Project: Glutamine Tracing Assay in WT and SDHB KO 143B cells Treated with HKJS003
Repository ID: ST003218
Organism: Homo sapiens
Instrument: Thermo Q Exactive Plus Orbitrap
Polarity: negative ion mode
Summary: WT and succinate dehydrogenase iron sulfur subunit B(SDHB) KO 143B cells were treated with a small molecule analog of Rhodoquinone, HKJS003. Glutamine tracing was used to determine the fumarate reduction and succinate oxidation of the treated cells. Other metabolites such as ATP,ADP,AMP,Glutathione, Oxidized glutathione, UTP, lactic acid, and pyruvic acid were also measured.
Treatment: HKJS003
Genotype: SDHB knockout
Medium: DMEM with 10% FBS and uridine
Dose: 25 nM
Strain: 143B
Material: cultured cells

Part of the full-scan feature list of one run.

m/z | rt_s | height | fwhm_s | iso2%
621.179 | 649 | 8.9e5 | 10 | -
612.145 | 649 | 7.8e5 | 11 | -
247.057 | 650 | 9.9e5 | 12 | -
275.018 | 651 | 6.1e5 | 19 | 2
96.959 | 653 | 6.9e6 | 7 | -
136.051 | 653 | 7.8e5 | 10 | -
134.894 | 654 | 1.0e6 | 6 | -
194.927 | 656 | 1.0e6 | 7 | -
482.962 | 657 | 3.1e6 | 14 | 3
177.022 | 657 | 1.4e6 | 7 | -
134.048 | 657 | 1.2e6 | 7 | -
115.075 | 658 | 5.5e5 | 202 | -
85.028 | 660 | 6.8e5 | 10 | -
175.015 | 660 | 5.2e5 | 14 | -
113.014 | 660 | 5.1e5 | 19 | -
194.029 | 661 | 4.6e6 | 36 | -
177.022 | 661 | 1.8e6 | 9 | -
115.021 | 661 | 1.3e6 | 19 | -
129.018 | 661 | 1.1e6 | 14 | 26
114.018 | 661 | 1.1e6 | 23 | -
178.025 | 661 | 7.2e5 | 13 | -
176.018 | 661 | 6.7e5 | 13 | -
132.028 | 661 | 4.8e5 | 13 | -
191.019 | 663 | 1.6e7 | 30 | 27
195.033 | 663 | 1.6e7 | 26 | 1
173.008 | 663 | 1.9e6 | 13 | -
111.008 | 663 | 1.7e6 | 20 | -
133.032 | 663 | 1.4e6 | 13 | -
88.038 | 663 | 5.6e5 | 12 | -
134.048 | 666 | 1.2e6 | 6 | -
338.989 | 670 | 4.4e6 | 19 | 3
106.040 | 671 | 1.2e7 | 10 | -
96.968 | 671 | 2.8e6 | 99 | -
91.029 | 671 | 1.4e6 | 68 | -
136.051 | 671 | 1.2e6 | 42 | -
132.056 | 673 | 2.8e6 | 42 | -
187.062 | 673 | 5.5e5 | 39 | -
106.040 | 683 | 1.2e7 | 7 | -
116.927 | 689 | 4.2e6 | 30 | -
134.048 | 695 | 1.3e6 | 30 | -
